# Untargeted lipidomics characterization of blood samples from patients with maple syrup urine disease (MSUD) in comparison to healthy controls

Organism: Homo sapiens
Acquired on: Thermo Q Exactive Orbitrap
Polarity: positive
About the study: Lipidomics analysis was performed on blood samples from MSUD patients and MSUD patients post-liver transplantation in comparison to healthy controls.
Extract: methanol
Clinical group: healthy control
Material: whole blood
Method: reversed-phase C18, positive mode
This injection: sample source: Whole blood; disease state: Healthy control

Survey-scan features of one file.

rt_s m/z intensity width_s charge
115 435.2649 1.2e5 13 1
115 554.4630 9.6e4 7 -
115 349.2377 8.7e4 14 1
115 946.7044 6.2e4 9 1
117 172.1156 2.1e5 21 1
117 902.6778 1.2e5 8 1
117 510.4369 1.1e5 5 -
117 858.5136 1.1e5 14 1
117 478.3325 1.1e5 12 1
117 830.5171 6.8e4 18 1
117 744.5837 4.6e4 7 -
117 804.5390 4.4e4 18 1
117 482.3697 4.0e4 8 -
117 450.3010 3.6e4 11 -
117 788.6073 3.2e4 7 -
117 575.4673 3.1e4 25 -
118 369.3845 2.4e5 8 1
118 858.6516 1.5e5 8 1
118 789.5472 9.0e4 8 -
118 715.5392 6.7e4 7 -
118 377.2117 6.3e4 12 -
118 232.1735 5.1e4 16 -
118 556.4421 1.9e4 9 -
119 770.5996 2.5e5 8 1
119 832.5693 2.2e5 9 1
119 814.6245 2.0e5 8 1
119 861.5326 1.5e5 11 1
119 614.5362 1.1e5 8 1
119 828.5393 8.4e4 14 1
119 888.5601 7.1e4 11 1
119 656.5315 6.9e4 7 -
119 422.3846 6.6e4 7 -
119 700.5577 5.1e4 7 -
119 317.2691 4.7e4 8 -
119 842.5181 4.6e4 17 1
119 299.2584 4.5e4 12 -
119 812.5072 4.5e4 18 1
119 281.2479 3.8e4 12 -
119 597.5094 3.7e4 9 -
119 791.5272 3.7e4 5 -
119 263.2371 2.6e4 55 -
121 726.5732 2.7e5 8 1
121 592.3981 1.4e5 7 -
121 788.5071 1.3e5 13 1
121 786.5285 9.4e4 8 -
121 776.5436 6.5e4 8 1
121 886.5446 4.7e4 13 1
121 890.5754 4.3e4 12 -
121 417.3367 3.2e4 5 -
122 814.5226 1.1e5 25 -
122 820.5351 8.8e4 5 -
122 594.4145 6.8e4 4 -
122 612.5029 5.9e4 5 -
122 854.5538 4.0e4 21 -
122 759.2225 2.8e4 87 -
123 654.3325 1.9e5 5 -
123 328.3213 8.1e4 7 -
123 568.4782 7.3e4 8 -
123 868.5349 4.9e4 13 -
123 786.4917 4.1e4 18 -
123 659.4511 3.7e4 7 -
123 703.4770 2.6e4 8 -
125 385.2352 1.7e5 8 1
125 695.3589 1.7e5 4 -
125 874.5810 1.4e5 8 1
125 834.5841 1.4e5 8 1
125 401.2089 7.7e4 9 -
125 421.3064 7.5e4 9 -
125 524.4525 7.3e4 7 -
125 444.3806 5.7e4 8 -
125 619.4918 4.9e4 8 -
125 182.1905 3.0e4 65 -
125 655.5629 3.0e4 8 -
125 408.3107 2.8e4 8 -
125 422.3267 2.7e4 11 -
125 265.1435 2.3e4 13 -
125 521.3964 2.1e4 11 -
125 253.1436 2.0e4 11 -
126 848.6125 2.5e5 5 1
126 828.5125 2.4e5 5 -
126 306.2770 8.4e4 5 -
126 269.1859 8.0e4 73 -
126 215.1253 6.4e4 85 -
126 480.4263 5.9e4 7 -
126 341.2689 4.2e4 7 -
126 229.1438 3.4e4 45 -
126 1002.6426 2.6e4 7 -
126 244.1539 2.1e4 98 -
126 225.1599 2.1e4 11 -
126 230.1392 1.8e4 8 -
127 340.3941 1.4e5 8 1
127 832.5322 8.5e4 8 1
127 870.5489 5.1e4 14 1
127 571.3971 3.9e4 14 -
127 842.5535 3.4e4 14 -
127 615.4227 2.7e4 5 -
127 197.1174 2.3e4 76 -
127 237.1852 2.2e4 18 -
127 199.1331 2.0e4 13 -
128 748.5126 2.1e5 7 1
